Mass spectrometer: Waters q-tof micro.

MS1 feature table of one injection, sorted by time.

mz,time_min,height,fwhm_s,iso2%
888.649,5.09,7.8e3,2,-
844.624,5.09,4.8e3,2,-
844.618,5.09,4.9e3,3,-
836.555,5.09,4.7e3,2,-
764.557,5.09,3.0e3,3,-
776.542,5.09,2.7e3,1,-
834.580,5.09,2.5e3,2,-
777.555,5.09,2.3e3,1,-
836.573,5.10,6.0e3,4,-
751.616,5.10,1.6e3,2,-
818.604,5.10,7.2e3,2,-
810.566,5.10,3.0e3,2,-
1142.386,5.10,1.8e3,4,-
1141.384,5.10,1.5e3,3,-
1129.383,5.10,3.1e3,3,-
811.636,5.10,2.2e3,4,-
841.574,5.10,2.1e3,3,-
747.261,5.10,1.4e3,3,-
516.514,5.11,5.2e3,3,-
799.631,5.11,4.8e3,3,-
776.557,5.11,4.0e3,3,-
757.581,5.11,1.8e3,2,-
613.555,5.11,2.2e3,3,-
721.089,5.11,2.5e3,1,-
721.232,5.11,1.9e3,2,-
1129.878,5.11,1.6e3,3,-
575.521,5.12,5.5e3,4,-
810.635,5.12,5.1e3,2,-
653.551,5.12,3.7e3,3,-
1126.046,5.12,3.2e3,3,-
816.556,5.12,6.6e3,4,-
818.594,5.12,4.9e3,2,-
1115.374,5.12,2.5e3,1,-
603.537,5.12,1.9e3,3,-
808.620,5.12,3.7e3,3,-
1128.878,5.12,3.4e3,3,-
719.576,5.12,3.4e3,1,-
862.629,5.13,8.1e3,4,-
1141.892,5.13,1.8e3,2,-
766.525,5.13,1.4e3,2,-
746.521,5.13,3.4e3,4,-
811.569,5.13,2.2e3,3,-
811.674,5.13,1.9e3,4,-
747.760,5.13,1.4e3,5,-
827.636,5.14,1.1e4,9,8
848.626,5.14,2.6e3,2,-
914.659,5.14,2.0e3,2,-
824.652,5.14,2.9e3,3,-
603.530,5.14,1.8e3,2,-
811.593,5.14,1.6e3,2,-
789.543,5.14,1.4e3,3,-
746.529,5.14,1.7e3,2,-
824.602,5.14,1.5e3,2,-
842.580,5.14,1.4e3,3,-
837.596,5.14,1.4e3,3,-
720.521,5.15,1.6e3,2,-
808.524,5.15,1.4e3,1,-
804.590,5.15,9.3e3,3,25
846.632,5.15,1.8e3,2,-
928.597,5.15,1.3e3,4,-
629.550,5.15,9.1e3,3,16
789.608,5.15,3.0e3,1,-
719.542,5.15,2.6e3,4,-
839.552,5.15,1.8e3,8,-
928.610,5.15,1.7e3,2,-
387.290,5.15,1.3e3,2,-
824.629,5.16,3.3e3,3,-
814.551,5.16,3.3e3,3,-
836.544,5.16,2.6e3,2,-
800.551,5.16,8.2e3,2,23
876.588,5.16,4.8e3,2,33
836.640,5.16,1.5e3,1,-
638.552,5.16,1.4e3,2,-
637.556,5.16,3.1e3,3,-
643.530,5.16,2.9e3,3,-
762.525,5.16,2.8e3,8,-
591.537,5.16,1.6e3,1,-
510.298,5.16,1.5e3,2,-
660.556,5.17,1.1e4,3,16
776.607,5.17,5.8e3,2,-
848.641,5.17,1.8e3,2,-
634.541,5.17,8.6e3,3,12
808.590,5.17,7.7e3,3,-
392.293,5.17,6.4e3,2,-
484.282,5.17,4.6e3,2,-
361.275,5.17,3.2e3,3,-
686.568,5.17,3.0e3,4,21
655.568,5.17,1.8e3,2,-
818.582,5.17,4.5e3,5,-
665.510,5.17,3.0e3,2,-
823.596,5.17,2.0e3,2,-
655.469,5.17,1.4e3,3,-
784.605,5.18,5.2e3,3,-
639.498,5.18,2.9e3,2,-
788.546,5.18,2.7e3,4,-
818.561,5.18,2.2e3,4,-
655.561,5.18,2.1e3,4,-
393.302,5.18,1.4e3,2,-
681.483,5.18,2.1e3,3,-
840.564,5.20,3.2e3,7,-
816.572,5.20,2.3e3,2,-
436.284,5.20,2.1e3,3,-
617.553,5.20,2.0e3,3,-
820.616,5.20,1.1e4,5,-
850.573,5.20,4.2e3,3,-
746.512,5.20,2.9e3,3,-
665.505,5.20,2.5e3,3,-
836.537,5.20,2.3e3,3,-
633.578,5.20,1.8e3,3,-
523.473,5.20,9.3e3,2,-
561.523,5.20,8.7e3,3,-
563.465,5.20,7.3e3,3,-
810.596,5.20,6.1e3,3,-
750.541,5.20,5.0e3,5,-
558.508,5.20,4.0e3,3,-
390.277,5.20,3.7e3,3,-
579.437,5.20,2.3e3,3,-
591.533,5.21,8.8e3,3,16
285.242,5.21,7.5e3,3,-
848.624,5.21,3.8e3,1,-
842.589,5.21,2.8e3,7,-
698.511,5.21,2.5e3,2,-
587.544,5.21,1.5e3,2,-
364.262,5.21,7.9e3,3,-
553.531,5.21,2.0e3,2,-
462.297,5.21,4.8e3,3,-
340.292,5.21,3.6e3,5,-
740.491,5.21,2.9e3,2,-
744.561,5.22,1.1e4,3,-
811.637,5.22,8.3e3,2,-
853.650,5.22,5.8e3,3,-
338.343,5.22,2.2e3,7,-
765.616,5.22,2.0e3,1,-
837.591,5.22,1.5e3,2,-
576.508,5.22,5.5e3,3,-
846.602,5.22,5.2e3,3,-
811.585,5.22,5.0e3,2,-
795.628,5.22,3.2e3,2,-
721.511,5.22,2.1e3,1,-
567.498,5.23,4.9e3,3,-
755.535,5.23,3.5e3,2,-
1155.972,5.23,3.0e3,2,-
761.604,5.23,1.0e4,1,-
852.647,5.23,9.6e3,4,-
664.457,5.23,6.2e3,4,-
593.516,5.23,5.4e3,3,-
812.533,5.23,2.1e3,8,-
736.542,5.23,1.3e3,2,-
524.540,5.23,5.6e3,2,-
848.602,5.23,2.4e3,2,-
639.570,5.23,2.1e3,1,-
577.509,5.23,1.5e3,4,-
751.564,5.23,1.4e3,2,-
745.570,5.24,4.3e3,2,-
708.511,5.24,2.5e3,3,-
1181.989,5.24,2.2e3,2,-
912.642,5.24,1.7e3,3,-
874.623,5.24,1.6e3,3,-
751.532,5.24,1.5e3,1,-
848.650,5.24,7.8e3,3,-
149.024,5.24,3.0e3,6,-
776.622,5.24,1.6e3,2,-
802.613,5.24,1.8e3,1,-
102.128,5.24,1.5e3,5,-
802.568,5.25,3.6e3,2,-
887.629,5.25,2.4e3,1,-
804.589,5.25,2.3e3,1,-
806.614,5.25,1.6e3,2,-
591.540,5.25,1.5e3,1,-
577.515,5.25,1.4e3,3,-
726.535,5.25,3.8e3,6,-
762.525,5.25,2.1e3,3,-
834.639,5.25,1.5e3,2,-
820.593,5.25,9.3e3,1,-
852.586,5.25,6.2e3,5,28
706.560,5.25,3.8e3,4,-
904.599,5.25,2.6e3,2,-
776.557,5.26,5.8e3,2,-
886.626,5.26,3.4e3,3,-
793.589,5.26,2.8e3,2,-
844.594,5.26,2.3e3,3,-
895.576,5.26,2.0e3,2,-
839.565,5.26,1.5e3,3,-
718.567,5.26,1.4e3,2,-
843.582,5.26,1.4e3,3,-
730.569,5.26,6.5e3,8,-
821.584,5.26,3.0e3,3,-
825.657,5.26,2.6e3,3,-
809.629,5.26,1.4e3,3,-
803.565,5.26,1.3e3,1,-
878.587,5.26,8.5e3,3,18
823.597,5.26,4.6e3,3,-
846.666,5.26,4.2e3,4,-
788.533,5.26,2.9e3,3,-
841.575,5.26,2.7e3,5,-
613.556,5.26,2.0e3,4,-
727.553,5.26,1.5e3,1,-
563.538,5.27,2.5e3,4,-
834.553,5.27,2.5e3,1,-
807.631,5.27,2.4e3,3,-
678.542,5.28,8.2e3,2,10
804.576,5.28,1.9e3,3,-
840.571,5.28,3.8e3,2,-
811.102,5.28,1.8e3,3,-
655.566,5.29,1.1e4,3,7
787.690,5.29,2.3e3,2,-
834.533,5.29,1.7e3,3,-
852.634,5.29,3.9e3,1,-
916.676,5.29,1.9e3,3,-
823.636,5.29,7.8e3,2,-
828.644,5.29,1.7e3,3,-
798.084,5.29,1.3e3,3,-
732.589,5.30,4.3e3,2,-
804.588,5.30,4.0e3,3,-
554.550,5.30,2.5e3,2,-
853.656,5.30,1.9e3,2,-
820.656,5.30,1.6e3,3,-
848.617,5.30,1.5e3,1,-
839.635,5.30,8.6e3,3,-
766.564,5.30,4.2e3,2,-
1178.391,5.30,2.4e3,2,-
800.559,5.31,6.6e3,7,-
773.623,5.31,3.9e3,2,-
852.650,5.31,2.4e3,1,-
763.112,5.31,1.8e3,2,-
337.274,5.31,2.8e3,4,-
733.583,5.31,2.5e3,3,-
763.263,5.31,1.7e3,1,-
679.432,5.31,2.4e3,2,-
763.523,5.31,2.4e3,2,-
827.639,5.32,4.9e3,3,-
758.569,5.32,4.0e3,3,-
1191.396,5.32,3.3e3,4,-
767.589,5.32,2.4e3,3,-
601.515,5.32,2.3e3,4,-
794.580,5.32,2.6e3,4,-
619.528,5.32,1.4e3,3,-
834.652,5.33,2.2e3,2,-
601.522,5.33,1.8e3,5,-
789.288,5.33,9.8e3,2,-
787.592,5.33,2.5e3,5,-
790.459,5.33,2.4e3,1,-
789.444,5.33,2.3e3,4,-
789.884,5.33,2.1e3,5,-
890.686,5.33,1.6e3,1,-
629.550,5.34,6.4e3,3,-
790.081,5.34,2.0e3,2,-
808.086,5.34,1.9e3,3,-
848.619,5.34,1.7e3,2,-
773.579,5.34,3.3e3,2,-
1192.897,5.34,2.0e3,5,-
872.574,5.34,1.8e3,2,-
792.554,5.34,9.7e3,4,15
766.586,5.34,3.9e3,1,-
813.604,5.34,2.7e3,5,-
811.097,5.34,2.5e3,3,-
776.548,5.34,1.6e3,3,-
781.610,5.35,5.4e3,4,-
840.563,5.35,2.3e3,5,-
846.652,5.35,9.9e3,5,38
827.578,5.35,8.8e3,5,-
878.590,5.37,1.1e4,5,19
827.656,5.37,1.7e3,4,-
851.656,5.37,1.6e3,2,-
768.604,5.37,1.4e3,2,-
849.617,5.37,3.7e3,2,-
808.640,5.37,3.3e3,2,-
842.577,5.37,1.5e3,5,-
809.600,5.37,1.4e3,2,-
852.584,5.38,8.3e3,4,23
716.556,5.38,3.7e3,2,-
844.617,5.38,5.8e3,1,-
716.563,5.38,3.4e3,3,-
696.650,5.38,2.7e3,2,-
874.675,5.38,2.6e3,2,-
917.689,5.38,2.0e3,3,-
588.542,5.38,1.9e3,1,-
731.575,5.38,1.8e3,6,-
829.587,5.38,1.6e3,4,-
807.633,5.38,6.2e3,3,-
757.591,5.38,4.8e3,6,-
860.582,5.38,1.5e3,2,-
758.580,5.39,4.3e3,4,-
732.561,5.39,2.3e3,4,-
566.553,5.39,2.1e3,2,-
854.585,5.39,2.0e3,4,-
872.684,5.39,2.0e3,2,-
894.560,5.39,1.6e3,2,-
548.542,5.39,7.4e3,3,8
904.604,5.39,4.4e3,4,-
551.378,5.39,3.4e3,4,-
916.680,5.39,2.7e3,3,-
737.616,5.39,1.9e3,2,-
102.128,5.39,1.6e3,5,-
895.570,5.39,1.6e3,4,-
697.655,5.39,1.5e3,2,-
787.603,5.39,1.5e3,2,-
862.630,5.39,1.1e4,4,-
838.622,5.39,8.1e3,2,-
783.605,5.39,4.8e3,4,-
874.660,5.39,3.1e3,3,28
149.024,5.39,3.0e3,5,-
890.665,5.39,2.6e3,1,-
833.651,5.40,7.4e3,5,-
849.630,5.40,5.2e3,2,-
588.534,5.40,3.3e3,1,-
813.617,5.40,3.1e3,1,-
888.633,5.40,2.6e3,2,-
615.500,5.40,2.2e3,3,-
795.588,5.40,1.8e3,2,-
844.597,5.40,5.4e3,1,-
664.457,5.40,3.6e3,6,-
853.642,5.40,2.7e3,2,-
615.490,5.40,1.8e3,4,-
787.643,5.40,4.0e3,3,-
792.572,5.40,3.3e3,3,-
771.566,5.40,2.4e3,2,-
818.591,5.40,2.1e3,2,-
551.877,5.40,2.0e3,5,-
708.511,5.40,2.0e3,3,-
601.516,5.40,1.9e3,3,-
683.503,5.40,1.7e3,2,-
782.604,5.41,1.0e4,5,-
641.511,5.41,5.7e3,2,-
657.486,5.41,4.3e3,2,-
852.652,5.41,3.9e3,2,23
667.522,5.41,2.6e3,2,-
890.658,5.41,2.1e3,4,-
732.581,5.41,1.7e3,2,-
828.572,5.41,1.7e3,1,-
905.624,5.41,1.7e3,2,-
636.556,5.41,7.4e3,3,-
667.530,5.41,2.6e3,3,-
845.584,5.41,1.9e3,3,-
338.342,5.41,1.8e3,6,-
847.672,5.41,1.4e3,1,-
816.557,5.41,1.4e3,2,-
794.570,5.42,6.7e3,3,-
776.554,5.42,6.2e3,2,-
619.530,5.42,3.0e3,2,-
874.643,5.42,2.4e3,2,-
802.560,5.42,2.2e3,2,-
889.650,5.42,2.1e3,2,-
645.548,5.42,1.8e3,2,-
762.520,5.42,1.4e3,3,-
801.613,5.42,1.3e3,2,-
806.599,5.42,2.1e3,3,-
819.596,5.42,1.4e3,3,-
662.572,5.42,4.5e3,3,-
870.635,5.42,2.4e3,2,-
834.681,5.42,1.4e3,1,-
631.567,5.43,3.2e3,4,-
627.536,5.43,2.7e3,3,-
792.543,5.43,2.5e3,4,-
514.330,5.43,1.4e3,2,-
628.531,5.43,1.3e3,1,-
764.521,5.43,5.0e3,6,-
775.601,5.43,4.7e3,4,-
804.636,5.43,4.2e3,4,-
766.567,5.43,3.4e3,2,-
798.583,5.43,2.6e3,2,-
613.556,5.43,1.8e3,1,-
767.582,5.43,1.7e3,2,-
818.649,5.43,1.5e3,2,-
759.513,5.44,3.6e3,2,-
582.538,5.44,1.6e3,1,-
837.686,5.44,4.2e3,3,-
818.639,5.44,2.0e3,2,-
851.661,5.44,1.5e3,1,-
786.636,5.44,8.0e3,3,-
760.507,5.44,1.6e3,3,-
758.510,5.45,8.4e3,3,-
782.657,5.45,1.7e3,3,-
84.998,5.45,1.5e3,2,-
84.775,5.45,1.4e3,2,-
720.987,5.45,7.2e3,2,-
797.583,5.45,4.0e3,1,-
90.172,5.45,2.5e3,2,-
84.961,5.45,2.5e3,2,-
90.211,5.45,2.2e3,2,-
739.524,5.45,1.6e3,2,-
90.159,5.45,1.5e3,2,-
90.193,5.45,1.4e3,3,-
89.983,5.45,1.5e3,2,-
89.945,5.45,1.5e3,2,-
84.972,5.45,1.4e3,1,-
90.372,5.45,1.4e3,3,-
90.016,5.45,1.4e3,2,-
90.398,5.45,1.3e3,3,-
744.544,5.46,8.1e3,5,-
89.930,5.46,2.0e3,2,-
90.182,5.46,1.8e3,2,-
89.960,5.46,1.6e3,2,-
90.005,5.46,1.5e3,2,-
90.153,5.46,1.4e3,2,-
90.138,5.46,1.4e3,3,-
90.408,5.46,1.5e3,2,-
785.519,5.46,1.4e3,3,-
752.541,5.47,1.7e3,5,-
90.386,5.47,1.5e3,3,-
